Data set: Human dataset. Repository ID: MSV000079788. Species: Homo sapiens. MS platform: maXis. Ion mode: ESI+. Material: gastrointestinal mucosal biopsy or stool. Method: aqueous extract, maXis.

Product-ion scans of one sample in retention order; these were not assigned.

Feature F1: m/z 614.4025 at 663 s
334.1614 100
277.0908 58
332.1445 52
335.1652 45
295.1026 34
182.0024 23
278.0958 23
224.0497 22
151.9947 21
263.0788 20
144.0753 20
202.0410 20
309.1140 19
210.0364 19
275.0730 18
161.9874 18
296.1054 17
188.0152 17

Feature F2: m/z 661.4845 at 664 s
661.4841 100
139.1141 5
279.0587 5
441.2515 5
149.0916 5
170.0805 4
80.0964 4
254.1424 4
316.1685 4
280.1456 4
124.0794 4
146.0899 4
210.1208 4
364.3247 4
598.6485 4
337.1660 4
494.2594 4
216.0955 4

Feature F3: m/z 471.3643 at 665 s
471.3640 100
341.3043 61
169.0259 36
112.9988 21
134.9798 16
209.0156 9
185.0075 8
339.2882 8
128.0430 7
170.0364 7
168.8359 7
168.9624 7
205.0261 7
342.3008 7
312.9673 6
399.7486 6
252.1121 6
363.1987 6

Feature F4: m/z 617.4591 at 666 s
617.4562 100
540.0062 28
558.0123 14
393.9669 13
477.9931 13
475.9949 12
413.9764 12
455.9887 8
265.9377 8
312.0108 8
204.9721 7
373.9666 7
290.0058 7
411.9865 6
227.9238 6
447.2596 6
341.1664 6
137.0656 6

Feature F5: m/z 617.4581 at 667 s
617.4569 100
540.0105 14
558.0110 9
393.9692 8
415.9765 7
475.9949 6
477.9834 6
413.9763 6
395.9651 5
311.9475 4
455.9872 4
133.0840 3
289.9366 3
352.0209 3
331.9503 3
269.9355 3
337.2126 3
290.0058 3

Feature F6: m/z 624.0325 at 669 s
622.0286 100
540.0047 12
558.0144 5
477.9872 4
455.9848 4
475.9912 3
393.9704 3
415.9713 3
413.9760 3
624.0298 3
331.9538 2

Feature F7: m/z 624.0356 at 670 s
622.0317 100
540.0069 13
477.9897 5
558.0183 4
475.9935 3
624.0357 3
393.9722 3
455.9873 2
413.9776 2
415.9747 2

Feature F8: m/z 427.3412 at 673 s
427.3402 100
112.9992 11
169.0247 11
228.9193 9
237.1514 8
135.1137 7
136.9522 7
188.9796 7
228.0059 7
159.0091 7
205.1268 7
109.0771 7
205.0341 6
400.7687 6
165.0919 6
245.1864 6
353.1862 6
380.7348 6

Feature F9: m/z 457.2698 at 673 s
169.0262 100
342.3087 72
112.9996 65
343.3122 45
170.0289 38
457.2704 33
365.2947 24
455.3333 20
171.0344 20
341.3074 14
177.0231 12
94.9920 12
116.0035 11
155.0140 11
239.1299 11
326.2411 11
139.1124 11
367.9971 11

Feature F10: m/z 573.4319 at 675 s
573.4330 100
102.0679 2
168.9598 2
188.9923 2
208.9899 2
529.3621 2
221.1387 2
493.7777 2
272.9264 2
229.0655 2
248.9218 2
268.9611 2
393.9474 2
529.9659 2
571.2519 2
313.9985 2
240.9611 2
242.9647 2

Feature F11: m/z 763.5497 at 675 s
763.5525 100
184.0744 25
110.0711 10
496.1862 9
458.1769 8
177.1095 7
486.2184 6
239.9469 6
242.9516 6
494.1841 6
509.2117 6
407.2631 6
423.1589 6
148.0436 6
568.2816 6
310.1638 5
284.9796 5
450.1774 5

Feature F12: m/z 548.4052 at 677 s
376.3919 100
394.3996 49
548.4062 34
474.3672 18
377.3933 17
242.9526 17
396.4130 16
395.4073 15
494.0044 14
142.0198 13
258.9628 12
155.0107 12
509.2147 11
184.9290 11
146.0946 11
115.1459 10
530.4011 9
211.9135 9

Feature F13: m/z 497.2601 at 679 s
497.2613 100
465.2350 66
156.9636 55
466.2363 23
124.9370 18
212.9875 9
169.0270 8
112.9985 7
270.9354 6
341.3052 6
463.2161 5
290.9526 5
185.0128 4
467.2469 4
233.9001 4
240.9134 4
268.9394 4
184.0704 4

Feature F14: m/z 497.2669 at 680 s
497.2670 100
465.2403 52
156.9656 36
466.2448 17
124.9383 12
169.0288 8
212.9923 7
463.2249 6
191.0107 5
329.2427 4
314.0024 4
465.1935 3
495.2473 3
272.9397 3
441.1776 3
284.9797 3
296.9712 3
347.0333 3

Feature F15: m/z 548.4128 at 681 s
376.3972 100
377.4019 38
394.4064 33
395.4092 25
474.3737 15
210.9295 13
548.4178 11
309.2764 10
530.4048 10
264.2632 9
212.9551 9
260.9677 9
449.7445 9
155.0094 9
193.9262 8
313.2108 8
94.0708 8
199.9402 7

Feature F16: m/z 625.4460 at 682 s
622.0400 100
623.0416 39
540.0148 16
477.9974 7
558.0267 6
455.9933 5
413.9843 5
541.0177 4
393.9771 4
476.0025 3
331.9577 3
289.9481 2
415.9751 2
353.9631 2
290.9358 2

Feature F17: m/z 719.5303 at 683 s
719.5279 100
184.0726 10
363.2823 6
129.1022 5
381.3027 5
226.1160 4
221.1300 3
347.1753 3
159.0771 3
295.0286 3
119.1221 3
716.5667 3
309.1617 3
361.1806 3
184.0204 3
221.9892 3
321.2804 3
371.2125 3

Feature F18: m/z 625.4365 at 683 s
622.0319 100
623.0345 34
540.0074 18
475.9943 7
558.0182 6
455.9870 6
477.9908 5
541.0110 3
415.9769 3
393.9718 3
290.9282 3
559.0176 3
351.9601 2
291.9427 2

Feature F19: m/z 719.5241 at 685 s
719.5243 100
184.0730 21
363.2853 21
110.0698 13
210.1150 12
461.0944 8
364.2868 6
625.6667 6
105.0719 6
391.2061 6
129.1012 6
156.9943 6
121.0863 6
454.2521 6
159.0907 6
305.1606 6
308.1332 6
306.0815 6

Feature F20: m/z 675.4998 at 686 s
675.5015 100
133.0859 5
184.0745 5
166.0869 4
224.0391 4
285.8165 4
158.0021 4
183.0147 4
306.1406 3
285.1582 3
498.3864 3
154.0075 3
159.0784 3
325.9916 3
336.1767 3
314.2732 3
400.2136 3
221.1356 3

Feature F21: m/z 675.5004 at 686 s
675.5007 100
407.2067 4
336.1729 4
321.2403 3
423.2502 3
144.0765 3
236.0677 3
265.1478 3
133.0884 2
516.7829 2
243.1010 2
381.1982 2
462.1536 2
153.0863 2
269.0977 2
346.1888 2
652.0019 2
394.9738 2

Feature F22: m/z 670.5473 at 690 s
622.0272 100
177.1127 28
623.0336 23
624.0320 21
133.0833 19
478.0106 18
311.2022 15
169.1976 15
271.2585 15
328.2435 14
213.2207 14
281.9060 14
575.6000 14
382.1590 14
144.0697 14
142.1223 14
323.1353 13
232.1271 13

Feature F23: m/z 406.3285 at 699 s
360.3222 100
169.0262 35
361.3275 31
406.3315 28
167.0122 19
137.9840 14
98.9883 14
138.9805 14
240.0487 14
339.2258 13
184.9804 13
189.0033 12
331.1876 12
234.0686 12
254.3199 12
361.3600 12
145.9986 11
175.0048 11

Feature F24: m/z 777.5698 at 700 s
777.5696 100
184.0725 7
239.9464 5
231.1219 4
495.2492 4
583.2920 4
102.0639 3
286.9776 3
148.0618 3
270.9615 3
166.0914 3
167.0738 3
348.1632 3
242.9710 3
258.9532 3
282.9761 3
427.2997 3
151.1007 3

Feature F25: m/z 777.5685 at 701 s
777.5663 100
184.0749 4
260.9641 4
129.1039 4
282.9847 4
136.0764 4
498.2662 4
52.0235 3
268.9761 3
588.2809 3
340.2966 3
328.1703 3
283.9948 3
141.1211 3
597.8026 3
542.1851 3
173.1271 3
286.9839 3

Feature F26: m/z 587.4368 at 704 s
587.4366 100
299.1319 69
301.1455 18
300.1349 13
271.1420 9
302.1504 8
288.1356 4
243.0063 3
123.0781 3
189.1634 3
188.0987 3
137.0976 3
443.9691 3
297.2032 3
369.1402 3
125.0864 2
232.1185 2
289.1575 2

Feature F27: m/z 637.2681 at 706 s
581.2090 100
393.0633 57
337.0051 46
637.2692 44
582.2119 44
525.1489 43
526.1523 17
469.0902 13
295.0911 11
147.1096 9
583.2159 9
394.0679 8
338.0080 5
239.0330 4
283.1567 4
271.1345 4
254.1284 3
181.0202 3

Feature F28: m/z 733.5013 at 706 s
733.5017 100
184.0630 29
185.0667 5
127.0684 4
483.5567 2
98.9814 2
101.0647 2
198.0956 2
465.2742 2
199.1012 2
341.2869 2
670.3397 2
133.0778 2
662.2637 2
322.0773 2
444.2258 2
130.0977 2
451.1231 2

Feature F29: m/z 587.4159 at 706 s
587.4160 100
299.1216 34
301.1368 32
300.1289 9
302.1399 8
288.1266 5
268.9557 4
419.0378 4
250.7807 4
210.1142 4
270.1241 3
103.0446 3
102.0603 3
295.3385 3
286.1135 3
228.9476 3
82.9291 3
183.0934 3

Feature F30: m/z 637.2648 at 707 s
581.2047 100
525.1471 49
337.0024 49
393.0614 45
582.2065 41
637.2653 36
469.0885 14
147.1071 12
583.2101 12
526.1500 11
394.0644 8
239.0335 7
295.0914 7
338.0052 7
470.0898 5
393.1161 4
189.1501 3
163.0058 3

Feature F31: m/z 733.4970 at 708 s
733.4965 100
184.0612 36
101.0635 4
133.0781 4
185.0649 2
150.0499 2
177.1148 2
171.0175 2
157.0818 2
503.2400 2
102.0617 2
274.2971 2
551.1769 2
566.2726 2
286.1418 2
379.1721 2
457.2498 2
492.9129 2

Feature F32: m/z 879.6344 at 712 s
879.6381 100
129.1015 13
177.1138 11
840.3265 10
368.2277 9
255.1192 8
350.6932 8
812.4306 8
749.8807 8
332.2047 8
695.9686 8
130.0685 8
823.9501 7
395.7168 7
307.1535 7
310.2198 7
574.3630 7
159.0934 7

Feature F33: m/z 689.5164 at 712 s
689.5142 100
265.1407 8
169.0993 6
243.1227 5
144.0841 5
157.1388 5
367.3204 5
120.0849 4
204.0878 4
641.0291 4
531.2662 4
251.1503 4
358.0573 4
103.0462 4
135.1130 4
210.1236 4
527.7167 4
528.2922 4

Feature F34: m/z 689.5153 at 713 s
689.5159 100
522.5291 4
138.0528 3
129.1001 3
204.0907 3
341.1845 3
120.0947 3
161.0500 3
209.1020 3
146.0899 2
124.0816 2
144.0787 2
115.0819 2
472.2633 2
687.2546 2
301.2664 2
467.2099 2
143.0807 2

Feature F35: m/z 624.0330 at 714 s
622.0289 100
540.0052 11
477.9885 6
558.0132 4
393.9695 3
455.9860 3
415.9703 3
475.9923 3
413.9781 2
624.0313 2
541.0082 2

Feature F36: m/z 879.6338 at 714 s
879.6293 100
233.0824 15
399.1407 14
110.0718 12
549.4714 12
721.3890 11
391.1787 11
147.9771 10
838.3687 10
120.0752 10
211.1334 10
622.2508 10
459.8405 10
137.0818 10
157.0986 10
495.2564 10
297.1955 10
213.1658 9

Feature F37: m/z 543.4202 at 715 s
543.4218 100
162.9146 6
286.0318 6
152.1483 5
284.9872 5
370.2391 5
214.0432 5
290.8119 5
161.0551 4
374.7489 4
384.9333 4
403.7888 4
133.0828 4
233.0752 4
374.8179 4
444.9839 4
450.9075 4
198.9440 4

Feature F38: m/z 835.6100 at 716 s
835.6083 100
184.0715 24
136.0768 10
185.0770 10
236.2358 9
201.1284 7
285.9545 7
116.0735 7
184.1298 6
729.3768 6
155.0825 6
672.0623 6
114.0098 6
159.0801 6
169.0607 6
212.1021 6
225.1742 6
654.7103 6

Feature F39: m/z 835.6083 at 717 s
835.6102 100
184.0719 12
136.0751 6
129.0978 6
183.1422 5
266.1257 5
201.0833 4
593.0588 4
237.1441 4
446.2443 4
157.0940 4
252.1026 4
325.1919 4
121.0832 4
226.1514 4
156.9620 3
269.0098 3
484.2174 3

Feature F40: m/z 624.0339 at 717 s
622.0284 100
540.0057 12
558.0150 5
477.9881 4
455.9846 4
475.9920 4
393.9684 3
413.9749 3
624.0336 2
541.0098 2
331.9521 2

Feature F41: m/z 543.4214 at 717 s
543.4209 100
358.2531 7
244.9554 7
468.8053 7
239.0396 7
124.0794 6
339.2816 6
427.1895 6
186.0797 6
175.1521 6
345.0913 6
159.0534 6
184.8885 6
262.3195 6
497.2830 6
138.9102 6
132.9911 6
146.0899 6

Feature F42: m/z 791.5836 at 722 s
791.5829 100
184.0730 88
110.0738 12
606.5547 9
120.0792 8
133.0867 8
605.5501 7
604.5370 6
159.0892 6
171.1190 6
194.9494 6
183.1536 6
341.3041 6
449.2182 6
199.0971 5
457.1676 5
185.0794 5
483.2732 5

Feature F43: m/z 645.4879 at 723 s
645.4887 100
129.9689 5
475.2744 5
436.4836 4
491.2477 4
209.1050 4
148.0377 4
284.9839 4
245.0826 4
301.1220 4
405.2241 4
416.9235 4
131.9570 3
219.1510 3
299.8643 3
245.1292 3
539.0609 3
263.0219 3

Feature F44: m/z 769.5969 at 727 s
184.0712 100
257.2453 14
127.1464 11
133.0859 10
177.1087 9
271.1479 8
451.1074 8
221.1139 8
626.1458 8
237.1243 7
345.2260 7
446.1772 7
336.1578 7
338.2187 7
184.8820 7
185.1632 7
131.0672 7
169.0623 7

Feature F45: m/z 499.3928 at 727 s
499.3933 100
184.0686 13
169.0273 11
113.0010 8
176.0677 8
497.3546 8
441.2097 7
497.2701 7
215.9102 6
109.1029 6
438.2310 6
235.9260 6
325.8355 6
278.1181 6
360.3119 6
309.1198 6
497.1553 6
107.0858 6

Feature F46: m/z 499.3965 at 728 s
499.3998 100
497.2776 10
441.2339 8
465.2289 8
219.8796 7
227.9220 7
497.3458 7
319.1675 7
158.9690 7
299.1537 7
410.4126 7
454.4074 6
264.9676 6
95.0560 6
201.8716 6
284.8143 6
153.1634 6
290.9830 6

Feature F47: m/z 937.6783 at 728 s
937.6866 100
129.1038 20
120.0808 16
675.3511 14
213.1729 14
323.1752 14
156.9679 13
437.1756 12
381.1540 12
530.8618 12
141.1007 12
268.1903 11
486.2299 11
883.7025 11
553.2179 11
731.4330 11
871.5012 11
185.1653 11

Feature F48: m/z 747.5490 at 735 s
747.5480 100
184.0712 64
185.0744 6
745.5911 6
481.2984 5
538.2839 4
288.1165 4
274.1297 4
407.2717 4
260.9114 4
342.2314 3
131.0892 3
330.0921 3
389.1482 3
188.1003 3
525.3071 3
744.5788 3
165.8460 3

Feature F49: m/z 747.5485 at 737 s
184.0711 100
747.5510 49
185.0701 9
209.1025 8
133.0859 6
744.5772 5
745.5973 5
199.0920 4
415.1831 4
156.9427 4
213.1692 4
399.2076 4
569.3229 4
175.0975 4
93.0170 4
179.0811 4
425.2845 4
208.0719 4

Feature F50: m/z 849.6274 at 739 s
849.6304 100
132.0811 10
268.0056 10
120.0809 9
316.1457 9
478.3318 8
397.3740 8
125.9672 7
171.1175 7
231.1445 7
588.8246 6
371.6711 6
128.0415 6
187.0854 6
376.1991 6
580.2510 6
185.0735 6
285.1735 6

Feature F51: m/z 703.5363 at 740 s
703.5363 100
184.0735 50
563.5400 8
339.2902 8
624.4532 8
338.1897 7
507.1075 6
507.2776 6
450.7371 6
136.0750 6
166.0897 6
336.1834 6
135.1157 5
286.2790 5
133.0859 5
250.2526 5
569.3709 5
656.8063 5

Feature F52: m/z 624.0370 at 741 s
622.0325 100
540.0092 12
477.9907 5
558.0181 4
475.9948 3
413.9804 3
393.9714 3
624.0359 3
455.9891 2

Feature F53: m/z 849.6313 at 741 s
849.6324 100
740.3741 6
364.2360 6
138.0596 5
186.0754 5
309.2844 5
488.3980 5
513.2390 5
504.3451 5
397.2156 5
178.1179 5
664.7009 5
173.0733 5
402.2191 5
523.2685 5
199.1107 4
234.8949 4
575.3202 4

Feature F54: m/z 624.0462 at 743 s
622.0425 100
540.0184 13
477.9998 4
558.0274 4
393.9782 3
624.0452 3
331.9593 2
455.9978 2
476.0036 2

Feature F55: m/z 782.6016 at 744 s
184.0799 100
782.6010 27
146.9888 25
599.5250 23
723.5217 17
600.5239 15
577.5418 13
185.0824 12
449.2610 7
724.5283 7
129.1115 7
601.5338 6
229.2114 6
81.0690 6
495.3343 6
339.3135 5
373.9887 5
342.0305 5

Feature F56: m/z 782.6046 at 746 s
184.0802 100
146.9882 27
599.5267 15
577.5449 13
782.6054 11
723.5302 10
724.5372 10
285.1789 5
209.1208 5
104.0607 5
452.1501 4
506.8560 4
600.5303 4
626.0853 4
125.1150 4
578.5519 4
299.1872 4
232.1406 4

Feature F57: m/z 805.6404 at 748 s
805.6417 100
184.0832 28
117.0798 8
267.0063 8
146.9880 7
239.1321 7
516.7155 6
110.0801 6
215.2399 6
408.2441 6
276.0828 6
183.0164 5
469.3080 5
476.7224 5
166.1000 5
210.1118 5
147.1205 5
216.1187 5

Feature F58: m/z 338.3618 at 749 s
135.1237 100
107.0912 53
303.3193 51
338.3588 42
149.1420 42
114.0971 40
121.1074 40
136.1282 38
177.1740 36
142.1301 35
198.1980 35
296.3501 33
111.0881 31
128.1150 29
184.1789 28
163.1586 26
109.1065 26
321.3316 26

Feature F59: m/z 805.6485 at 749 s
805.6484 100
184.0857 30
284.9943 10
146.9864 7
299.1630 7
231.0996 6
704.8492 6
120.0874 6
628.8661 6
169.2156 6
232.1372 6
356.4034 6
311.3145 5
186.0882 5
466.2847 5
269.1205 5
88.9341 5
407.8657 5

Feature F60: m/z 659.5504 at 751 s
659.5496 100
264.2874 22
184.0880 16
280.2838 11
119.0924 10
166.0970 10
565.8718 10
627.3552 10
384.2452 10
308.8904 10
365.1915 10
149.0892 10
256.0451 9
168.0730 9
192.1138 9
476.9977 9
479.2101 9
502.5329 9
